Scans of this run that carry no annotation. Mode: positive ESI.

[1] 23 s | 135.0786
{"m_z": [52.0191,54.0347,56.0378,67.0298,67.0423,68.0377,68.0504,82.0534,83.0246,84.0324,91.0297,92.0329,93.0452,94.0531,95.0562,95.0609,96.0563,106.0486,108.0686,133.0598,135.0792], "intensity": [0.02,0.02,0.01,0.02,0.03,0.03,0.02,0.03,0.04,0.12,0.02,0.02,1.00,0.89,0.05,0.11,0.02,0.02,0.04,0.02,0.76]}

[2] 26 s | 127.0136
{"m_z": [55.0554,67.0554,69.0713,69.9931,81.0706,83.0572,83.0618,84.0563,85.0412,85.0543,85.0605,85.0662,87.0119,87.0202,109.1016,125.0364,125.0731,125.0840,125.0918,127.0153], "intensity": [0.01,0.01,0.02,0.24,0.03,0.01,0.02,1.00,0.02,0.01,0.04,0.02,0.02,0.01,0.03,0.02,0.01,0.02,0.02,0.02]}

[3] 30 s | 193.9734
{"m_z": [68.9835,72.9385,82.0145,86.9943,89.0612,100.0249,101.0268,102.0224,105.0037,107.0026,107.9615,109.9603,110.0102,112.0078,112.9683,113.9641,118.0367,128.0195,129.0222,130.0185,131.9758,138.0679,146.0299,147.0331,148.0294,151.0370,169.0421,171.0377], "intensity": [0.05,0.05,0.09,0.12,0.19,0.18,0.05,0.10,0.11,0.05,0.05,0.05,0.12,0.04,0.05,0.13,0.06,1.00,0.27,0.35,0.07,0.05,0.20,0.07,0.10,0.05,0.06,0.08]}

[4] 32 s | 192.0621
{"m_z": [59.0499,68.9836,82.0144,86.9943,87.9948,100.0248,101.0269,102.0233,105.0036,105.9643,106.0059,110.0103,111.0115,112.0080,118.0351,123.0155,128.0194,129.0222,130.0185,146.0298,147.0313,148.0292,149.0254,151.0369,166.9839,169.0426,171.0406], "intensity": [0.03,0.02,0.05,0.07,0.01,0.15,0.02,0.02,0.08,0.01,0.01,0.12,0.02,0.02,0.06,0.01,1.00,0.16,0.11,0.20,0.04,0.02,0.01,0.05,0.03,0.04,0.02]}

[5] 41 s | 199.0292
{"m_z": [55.0555,55.9356,69.0711,71.0506,72.0457,74.0972,75.1009,78.9978,79.0555,83.0867,90.9784,93.0714,95.0869,97.0081,100.0765,106.9924,117.1036,125.0028,128.0204,128.9511,135.9473,146.9617,148.0202,153.9569,158.0031,158.9631,174.9851,176.0136], "intensity": [0.02,0.03,0.03,0.01,0.01,0.26,0.01,0.07,0.01,0.02,0.04,0.01,0.01,0.20,0.09,0.52,0.01,1.00,0.01,0.09,0.03,0.05,0.01,0.02,0.37,0.03,0.08,0.25]}

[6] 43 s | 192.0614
{"m_z": [59.0500,68.9836,82.0153,86.9943,100.0248,101.0268,102.0234,105.0037,107.9616,110.0103,111.0115,112.0078,118.0366,128.0194,129.0221,130.0185,146.0298,147.0330,148.0294,149.0251,151.0352,166.9838], "intensity": [0.05,0.03,0.07,0.07,0.15,0.02,0.02,0.06,0.01,0.13,0.02,0.01,0.05,1.00,0.17,0.12,0.20,0.04,0.02,0.01,0.04,0.02]}

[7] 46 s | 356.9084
{"m_z": [90.9771,220.9346,288.9247,295.1581], "intensity": [1.00,0.43,0.23,0.06]}

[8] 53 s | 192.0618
{"m_z": [59.0500,68.9836,82.0144,86.9942,87.0454,100.0248,101.0270,102.0233,105.0038,110.0103,111.0116,118.0352,128.0194,129.0221,130.0184,146.0298,147.0314,148.0292,149.0251,151.0361,166.9837,169.0415], "intensity": [0.13,0.03,0.05,0.07,0.02,0.15,0.02,0.02,0.08,0.12,0.02,0.05,1.00,0.16,0.11,0.23,0.04,0.03,0.02,0.05,0.02,0.01]}

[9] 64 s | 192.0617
{"m_z": [59.0500,68.9836,82.0145,86.9943,87.0454,100.0249,101.0268,102.0232,105.0038,110.0103,112.0079,118.0353,123.0150,128.0195,129.0206,130.0169,146.0299,147.0327,148.0294,149.0247,151.0372,166.9817,169.0414], "intensity": [0.18,0.04,0.06,0.11,0.01,0.23,0.03,0.02,0.12,0.11,0.02,0.07,0.01,1.00,0.16,0.12,0.24,0.04,0.03,0.02,0.03,0.06,0.01]}

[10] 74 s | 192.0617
{"m_z": [59.0500,68.9837,82.0153,86.9943,87.0452,100.0249,105.0038,110.0104,111.0110,118.0354,128.0194,129.0221,130.0185,146.0299,147.0331,148.0287,149.0257,151.0362,166.9816,169.0432], "intensity": [0.15,0.03,0.06,0.07,0.01,0.15,0.07,0.12,0.01,0.05,1.00,0.16,0.12,0.23,0.03,0.02,0.02,0.04,0.05,0.02]}

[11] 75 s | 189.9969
{"m_z": [59.0505,68.9835,82.0145,86.9943,88.9542,100.0249,105.0038,110.0104,118.0354,121.9678,122.9633,124.9615,128.0194,146.0298,149.0236,151.0360,164.9833,166.9814,169.0418], "intensity": [0.03,0.02,0.05,0.06,0.02,0.13,0.06,0.10,0.05,0.01,0.04,0.03,1.00,0.20,0.10,0.04,0.14,0.24,0.03]}

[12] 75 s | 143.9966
{"m_z": [56.9661,59.0613,62.9299,70.0140,79.0186,80.9413,81.0713,84.9604,88.0238,97.0092,102.9720,103.9574,120.0239,121.9665,122.9709,128.0201,131.9635], "intensity": [0.02,0.03,0.15,0.03,0.09,0.02,0.03,0.16,0.09,0.02,0.04,0.08,0.07,1.00,0.02,0.01,0.01]}

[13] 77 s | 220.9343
{"m_z": [55.9384,63.9719,87.0446,90.9782,92.1194,111.9694,115.0755,149.0255,157.9762,177.0565,181.0872], "intensity": [0.05,0.05,1.00,0.72,0.06,0.10,0.06,0.08,0.07,0.09,0.06]}

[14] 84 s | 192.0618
{"m_z": [59.0500,68.9837,82.0153,86.9943,87.0451,100.0249,102.0233,105.0039,110.0090,118.0353,128.0195,129.0222,130.0168,146.0299,147.0331,148.0274,149.0235,151.0363,166.9818,169.0423], "intensity": [0.16,0.03,0.05,0.07,0.01,0.14,0.02,0.08,0.11,0.05,1.00,0.17,0.11,0.23,0.04,0.03,0.03,0.05,0.05,0.02]}

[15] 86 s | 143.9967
{"m_z": [56.9661,59.0617,62.9299,70.0138,79.0186,80.9413,81.0706,84.9604,88.0247,97.0089,102.9708,103.9572,120.0238,121.9664,131.9626], "intensity": [0.02,0.03,0.13,0.02,0.09,0.02,0.04,0.18,0.07,0.01,0.04,0.07,0.07,1.00,0.01]}

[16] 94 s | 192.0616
{"m_z": [59.0500,68.9829,82.0145,86.9943,87.0454,100.0248,101.0268,102.0234,105.0037,110.0103,118.0352,128.0194,129.0221,130.0184,146.0298,147.0328,148.0291,149.0251,151.0358,166.9814,169.0422], "intensity": [0.17,0.03,0.05,0.08,0.02,0.16,0.02,0.02,0.08,0.12,0.06,1.00,0.17,0.12,0.25,0.05,0.03,0.03,0.04,0.05,0.02]}

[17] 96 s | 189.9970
{"m_z": [59.0501,68.9837,82.0153,86.9942,88.9539,100.0259,105.0038,109.1024,110.0090,118.0365,121.9676,122.9630,124.9600,128.0193,146.0298,149.0234,151.0371,153.0928,164.9832,166.9814,169.0419], "intensity": [0.04,0.03,0.04,0.06,0.01,0.15,0.05,0.01,0.13,0.03,0.01,0.04,0.05,1.00,0.23,0.11,0.04,0.01,0.14,0.21,0.02]}

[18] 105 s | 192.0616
{"m_z": [59.0500,68.9837,82.0144,86.9942,87.0455,100.0248,101.0266,102.0234,105.0036,110.0103,111.0116,112.0079,118.0352,128.0194,129.0221,130.0168,146.0297,147.0330,148.0293,149.0253,151.0363,166.9814], "intensity": [0.16,0.02,0.04,0.06,0.02,0.13,0.02,0.02,0.07,0.12,0.02,0.02,0.04,1.00,0.17,0.11,0.20,0.03,0.03,0.02,0.04,0.04]}

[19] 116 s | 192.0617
{"m_z": [59.0500,68.9830,82.0146,86.9942,100.0248,101.0268,102.0231,105.0037,110.0090,112.0078,118.0353,123.0157,128.0195,129.0204,130.0184,146.0299,147.0334,148.0293,149.0250,151.0359,166.9815,169.0421], "intensity": [0.16,0.03,0.05,0.08,0.13,0.02,0.01,0.08,0.12,0.02,0.05,0.02,1.00,0.17,0.10,0.23,0.04,0.02,0.02,0.04,0.05,0.02]}

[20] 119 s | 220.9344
{"m_z": [77.0536,87.0447,90.9727,90.9773,92.1177,111.9697,149.0252], "intensity": [0.06,1.00,0.12,0.57,0.09,0.15,0.10]}

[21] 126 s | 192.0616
{"m_z": [59.0500,68.9837,82.0153,86.9943,87.0457,100.0249,101.0269,105.0049,110.0104,111.0117,112.0074,118.0352,128.0194,129.0222,130.0185,146.0299,147.0331,148.0294,149.0253,151.0360,166.9815], "intensity": [0.14,0.03,0.05,0.05,0.02,0.14,0.02,0.07,0.12,0.02,0.01,0.05,1.00,0.15,0.11,0.24,0.04,0.03,0.02,0.04,0.04]}

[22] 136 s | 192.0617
{"m_z": [59.0500,68.9836,82.0145,86.9943,87.0456,100.0259,102.0234,105.0049,110.0104,118.0353,123.0154,124.9602,128.0194,129.0223,130.0185,146.0298,147.0330,148.0293,149.0253,151.0360,166.9815], "intensity": [0.14,0.03,0.05,0.07,0.02,0.15,0.02,0.08,0.12,0.06,0.02,0.01,1.00,0.15,0.13,0.24,0.04,0.03,0.02,0.05,0.05]}

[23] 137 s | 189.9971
{"m_z": [59.0505,68.9835,82.0152,86.9943,100.0259,105.0038,109.1026,110.0092,118.0366,121.9675,122.9632,124.9598,128.0194,146.0299,149.0130,149.0234,150.0276,151.0360,153.0931,164.9832,166.9814], "intensity": [0.03,0.01,0.04,0.07,0.13,0.06,0.01,0.12,0.03,0.02,0.03,0.05,1.00,0.21,0.01,0.08,0.02,0.04,0.02,0.15,0.21]}

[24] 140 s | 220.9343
{"m_z": [64.0171,84.9609,87.0447,90.9781,111.9695,157.9752], "intensity": [0.06,0.08,1.00,0.48,0.08,0.08]}

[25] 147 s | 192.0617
{"m_z": [59.0500,68.9836,82.0145,86.9942,87.0455,100.0248,101.0268,102.0233,105.0036,110.0091,112.0076,118.0353,128.0194,129.0205,130.0185,146.0299,147.0309,148.0292,149.0252,151.0358,166.9837,169.0430], "intensity": [0.15,0.03,0.06,0.06,0.01,0.15,0.02,0.01,0.06,0.12,0.02,0.04,1.00,0.16,0.13,0.24,0.04,0.03,0.02,0.05,0.03,0.02]}

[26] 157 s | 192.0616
{"m_z": [59.0500,68.9836,82.0144,86.9943,87.0454,100.0248,101.0270,102.0233,105.0036,110.0090,111.0109,118.0352,123.0151,128.0194,129.0221,130.0184,146.0298,147.0310,148.0294,149.0252,151.0355,166.9818], "intensity": [0.14,0.03,0.05,0.06,0.02,0.16,0.02,0.02,0.07,0.12,0.01,0.06,0.01,1.00,0.17,0.12,0.24,0.03,0.03,0.02,0.05,0.04]}

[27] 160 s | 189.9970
{"m_z": [59.0505,68.9835,82.0146,86.9943,88.9538,100.0249,105.0037,109.1023,110.0104,118.0353,122.9630,124.9613,128.0194,146.0298,149.0234,151.0355,153.0924,164.9834,166.9814,190.0006], "intensity": [0.03,0.02,0.04,0.05,0.02,0.11,0.05,0.02,0.14,0.04,0.03,0.04,1.00,0.22,0.08,0.04,0.01,0.14,0.20,0.02]}

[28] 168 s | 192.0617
{"m_z": [59.0500,68.9835,82.0145,86.9942,100.0248,101.0268,102.0224,105.0036,110.0103,111.0116,112.0080,118.0351,128.0194,129.0222,130.0184,146.0298,147.0313,148.0293,149.0254,151.0358,166.9838], "intensity": [0.15,0.03,0.06,0.07,0.15,0.02,0.02,0.07,0.12,0.02,0.01,0.05,1.00,0.16,0.11,0.23,0.04,0.03,0.02,0.06,0.03]}

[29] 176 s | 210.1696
{"m_z": [56.9661,59.0500,84.9603,85.9636,86.9564,86.9653,87.0450,88.9532,102.9707,106.9645,120.9810,125.9864,126.9910,129.9809,143.9968,145.0006,147.9899,162.0093], "intensity": [0.02,0.03,1.00,0.04,0.03,0.02,0.01,0.10,0.17,0.02,0.04,0.12,0.01,0.02,0.25,0.03,0.04,0.04]}

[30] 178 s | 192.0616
{"m_z": [59.0500,68.9837,82.0152,86.9943,87.0451,87.9951,100.0248,101.0266,102.0234,105.0037,110.0103,111.0113,112.0078,118.0352,123.0153,128.0194,129.0222,130.0185,146.0298,147.0331,148.0293,149.0252,151.0359,166.9813], "intensity": [0.15,0.03,0.05,0.07,0.01,0.01,0.14,0.01,0.02,0.08,0.11,0.02,0.02,0.05,0.02,1.00,0.15,0.11,0.25,0.04,0.03,0.02,0.04,0.03]}

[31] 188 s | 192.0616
{"m_z": [59.0500,68.9836,82.0145,86.9942,87.0455,100.0248,101.0270,102.0231,105.0037,110.0102,111.0116,112.0077,118.0352,123.0150,128.0194,129.0222,130.0184,146.0298,147.0308,148.0292,151.0357,166.9812], "intensity": [0.13,0.02,0.06,0.07,0.02,0.14,0.02,0.01,0.07,0.11,0.02,0.02,0.04,0.01,1.00,0.17,0.11,0.24,0.04,0.03,0.05,0.03]}

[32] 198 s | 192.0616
{"m_z": [59.0500,68.9836,82.0152,86.9943,87.0451,87.9947,100.0248,101.0269,102.0234,105.0048,106.0056,110.0103,111.0115,112.0077,118.0352,128.0194,129.0205,130.0185,146.0298,147.0312,148.0291,149.0255,151.0357,166.9812,169.0432], "intensity": [0.14,0.03,0.06,0.07,0.01,0.01,0.15,0.02,0.01,0.07,0.01,0.13,0.02,0.02,0.05,1.00,0.17,0.13,0.23,0.04,0.02,0.02,0.05,0.03,0.02]}

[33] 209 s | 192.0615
{"m_z": [59.0500,68.9835,82.0152,86.9943,87.0455,100.0248,101.0269,102.0233,105.0036,110.0103,111.0114,118.0352,128.0194,129.0222,130.0184,146.0298,147.0328,148.0291,149.0253,151.0356,166.9812], "intensity": [0.13,0.02,0.05,0.06,0.01,0.15,0.02,0.01,0.06,0.12,0.02,0.05,1.00,0.16,0.12,0.21,0.04,0.02,0.02,0.05,0.03]}

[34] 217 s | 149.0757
{"m_z": [59.0503,64.9286,68.9834,73.0660,82.0153,86.9943,87.0455,89.0604,100.0249,105.0049,105.9553,109.0453,110.0101,110.0498,118.0362,123.0613,123.9648,124.9703,124.9790,126.9771,128.0195,129.0711,130.0664,133.0453,135.0482,146.0318,147.0618,149.0762], "intensity": [0.02,0.05,0.02,0.02,0.06,0.07,0.02,0.27,0.19,0.08,0.01,0.65,0.06,0.02,0.05,0.03,0.26,0.02,0.06,0.03,0.48,0.03,0.02,0.12,0.16,0.09,0.03,1.00]}

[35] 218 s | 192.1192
{"m_z": [59.0500,68.9830,82.0145,86.9933,100.0249,102.0223,105.0038,109.0452,110.0091,118.0353,123.0607,128.0195,129.0205,130.0169,137.0763,146.0299,147.0317,147.0605,148.0271,149.0762,150.0707,151.0366,160.0691,163.0791,164.0866,166.9817,169.0401,192.1185], "intensity": [0.10,0.03,0.06,0.07,0.16,0.02,0.07,0.15,0.14,0.04,0.02,1.00,0.17,0.14,0.02,0.21,0.03,0.04,0.03,0.10,0.06,0.05,0.02,0.02,0.02,0.03,0.02,0.52]}

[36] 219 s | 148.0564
{"m_z": [59.0504,64.9281,73.0654,82.9392,87.0452,88.0407,89.0608,103.0553,105.9555,109.0452,110.0498,121.0300,121.9677,122.9708,123.0607,123.9645,124.9692,124.9787,126.9769,129.0717,130.0660,133.0450,134.0541,135.0479,146.0537,148.0576], "intensity": [0.04,0.18,0.08,0.01,0.02,0.01,0.01,0.03,0.06,0.89,0.01,0.04,0.02,0.01,0.08,1.00,0.02,0.11,0.04,0.06,0.02,0.12,0.04,0.17,0.03,0.42]}

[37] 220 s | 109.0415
{"m_z": [67.0554,69.0460,81.0713,83.0306,87.0054,92.1187,96.0119,109.0452], "intensity": [0.03,0.02,0.03,0.03,0.03,0.01,0.01,1.00]}

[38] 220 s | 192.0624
{"m_z": [59.0500,68.9828,82.0144,86.9933,100.0248,101.0257,102.0223,105.0038,106.0045,109.0452,110.0090,111.0099,118.0353,128.0194,129.0205,130.0168,146.0298,147.0310,147.0607,148.0265,148.0559,149.0760,150.0712,151.0363,166.9816,169.0411], "intensity": [0.10,0.03,0.05,0.06,0.15,0.02,0.02,0.07,0.01,0.05,0.11,0.02,0.05,1.00,0.17,0.12,0.21,0.03,0.02,0.03,0.01,0.05,0.02,0.05,0.04,0.02]}

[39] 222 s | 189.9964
{"m_z": [59.0505,68.9835,82.0146,86.9933,100.0248,105.0049,110.0090,118.0353,122.9632,124.9597,128.0194,146.0298,149.0235,151.0359,153.0919,164.9832,166.9813], "intensity": [0.02,0.03,0.04,0.06,0.13,0.06,0.14,0.04,0.03,0.04,1.00,0.22,0.06,0.06,0.01,0.12,0.19]}

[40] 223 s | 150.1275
{"m_z": [59.0504,68.9803,68.9836,73.0656,82.0154,86.9943,87.0453,88.0405,89.0604,91.0556,93.0715,100.0248,101.0267,105.0049,109.0464,110.0094,118.0352,121.0299,123.0149,124.9694,128.0194,129.0206,133.0871,134.0621,146.0318,148.0427,150.1279], "intensity": [0.04,0.01,0.06,0.08,0.11,0.13,0.03,0.02,0.79,0.01,0.01,0.39,0.02,0.22,0.05,0.10,0.18,0.03,0.03,0.01,1.00,0.11,0.02,0.09,0.20,0.01,0.49]}

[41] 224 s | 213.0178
{"m_z": [62.0611,74.0613,84.9603,88.0773,88.9533,109.0464,110.0485,129.9804,143.9982,148.0653,149.0782,150.0801,151.0755,166.1018,167.1085,182.0954,193.1242,211.1323], "intensity": [0.01,0.01,0.10,0.04,0.09,0.05,0.06,0.01,0.02,0.01,0.01,0.09,0.02,0.01,0.06,0.01,0.03,1.00]}

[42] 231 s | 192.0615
{"m_z": [59.0500,68.9830,82.0153,86.9943,87.9952,100.0249,101.0269,102.0235,105.0037,110.0103,111.0112,112.0077,118.0354,128.0194,129.0221,130.0185,146.0298,147.0330,148.0294,149.0252,151.0358,152.0386,166.9815], "intensity": [0.12,0.03,0.05,0.06,0.01,0.14,0.02,0.01,0.07,0.13,0.02,0.01,0.05,1.00,0.17,0.13,0.21,0.03,0.03,0.01,0.07,0.01,0.03]}

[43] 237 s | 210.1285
{"m_z": [56.0507,56.9660,62.0613,74.0615,84.9604,85.9643,86.9569,87.0447,88.9533,102.9708,109.0452,123.0622,125.9865,136.0577,143.9968,145.0012,147.0619,147.9918,149.0761,150.0732,151.0761,164.0888,165.0969,166.1029,181.0898,182.0979,192.1189,210.1289], "intensity": [0.01,0.01,0.02,0.02,0.56,0.01,0.01,0.01,0.04,0.06,0.12,0.01,0.07,0.01,0.09,0.01,0.01,0.01,0.13,0.06,0.01,0.01,0.03,0.07,0.03,0.01,0.04,1.00]}

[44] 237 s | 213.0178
{"m_z": [81.0709,83.0870,84.9604,88.0764,88.9531,89.0608,93.0714,95.0868,99.0450,102.9718,106.9648,109.0461,109.1029,110.0495,119.0868,120.9824,121.1020,125.9879,129.9807,132.9045,137.0979,141.0009,143.9968,147.9896,150.0811,167.1076,195.1400,211.1322], "intensity": [0.02,0.02,0.65,0.34,0.45,0.03,0.04,0.03,0.03,0.09,0.11,0.04,0.02,0.03,0.02,0.02,0.03,0.09,0.08,0.02,0.03,0.02,0.22,0.14,0.04,0.04,0.04,1.00]}

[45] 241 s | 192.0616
{"m_z": [57.0348,59.0500,68.9837,82.0153,83.0161,86.9943,87.0454,100.0248,101.0267,102.0232,105.0037,110.0103,111.0113,112.0079,118.0351,128.0194,129.0221,130.0185,146.0297,147.0313,148.0293,149.0257,151.0356,166.9815], "intensity": [0.01,0.12,0.03,0.05,0.01,0.07,0.01,0.16,0.02,0.01,0.07,0.14,0.02,0.01,0.05,1.00,0.16,0.11,0.21,0.03,0.02,0.01,0.06,0.03]}

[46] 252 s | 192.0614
{"m_z": [59.0500,68.9836,82.0153,86.9943,87.0455,87.9949,100.0248,101.0256,102.0234,105.0049,110.0103,111.0115,118.0353,128.0193,129.0222,130.0185,146.0298,147.0310,148.0294,149.0251,151.0354,152.0385,166.9814], "intensity": [0.10,0.03,0.06,0.07,0.01,0.01,0.15,0.02,0.01,0.08,0.11,0.02,0.05,1.00,0.15,0.11,0.23,0.03,0.03,0.01,0.06,0.02,0.03]}

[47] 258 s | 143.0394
{"m_z": [56.9661,59.0612,60.0458,62.9299,70.0140,79.0186,80.9414,81.0715,84.9612,88.0238,101.0726,103.9560,120.0240,121.9664,131.9621], "intensity": [0.01,0.05,0.02,0.12,0.02,0.13,0.01,0.01,0.03,0.11,0.01,0.07,0.05,1.00,0.02]}

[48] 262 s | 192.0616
{"m_z": [59.0500,68.9837,82.0153,86.9943,87.0454,100.0248,101.0258,102.0236,105.0037,110.0104,111.0112,112.0081,118.0352,123.0157,128.0194,129.0223,130.0186,146.0298,147.0332,148.0294,149.0256,151.0357,152.0374,166.9820], "intensity": [0.12,0.03,0.05,0.09,0.01,0.15,0.02,0.02,0.07,0.12,0.02,0.02,0.04,0.01,1.00,0.16,0.13,0.25,0.03,0.02,0.02,0.07,0.01,0.03]}

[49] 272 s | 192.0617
{"m_z": [59.0500,68.9837,82.0144,86.9943,87.9950,100.0248,101.0269,102.0230,105.0048,110.0103,111.0114,112.0077,118.0353,128.0194,129.0221,130.0185,146.0298,147.0311,148.0292,151.0355,166.9815], "intensity": [0.11,0.03,0.05,0.08,0.01,0.17,0.02,0.01,0.07,0.13,0.02,0.01,0.04,1.00,0.16,0.11,0.21,0.04,0.03,0.07,0.03]}

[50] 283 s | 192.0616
{"m_z": [59.0500,68.9837,82.0153,86.9943,100.0248,101.0267,102.0234,105.0049,110.0103,111.0112,112.0079,118.0353,128.0194,129.0222,130.0186,146.0318,147.0311,148.0293,149.0247,151.0356,153.0346,166.9839], "intensity": [0.10,0.02,0.06,0.06,0.15,0.02,0.02,0.07,0.13,0.02,0.01,0.04,1.00,0.17,0.11,0.21,0.03,0.03,0.01,0.06,0.01,0.02]}

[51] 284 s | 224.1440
{"m_z": [56.9433,59.0506,72.9350,72.9386,74.0616,84.9613,87.0457,89.0610,90.9490,97.9701,98.9857,102.9716,109.0463,113.9641,117.9814,131.9743,134.1136,141.9587,143.9980,149.0254,150.0730,155.9762,159.9715,162.0098,163.0933,180.1203,182.9864,224.1445], "intensity": [0.05,0.02,0.02,0.13,0.03,0.20,0.14,0.04,0.08,0.03,0.03,0.03,0.03,1.00,0.03,0.26,0.02,0.43,0.03,0.05,0.03,0.03,0.48,0.10,0.03,0.03,0.02,0.57]}

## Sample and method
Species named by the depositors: Law enforcement seizures, Powder
Preparation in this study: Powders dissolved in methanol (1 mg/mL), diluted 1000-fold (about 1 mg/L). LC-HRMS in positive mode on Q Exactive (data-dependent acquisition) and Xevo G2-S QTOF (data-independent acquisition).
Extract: methanol
Material: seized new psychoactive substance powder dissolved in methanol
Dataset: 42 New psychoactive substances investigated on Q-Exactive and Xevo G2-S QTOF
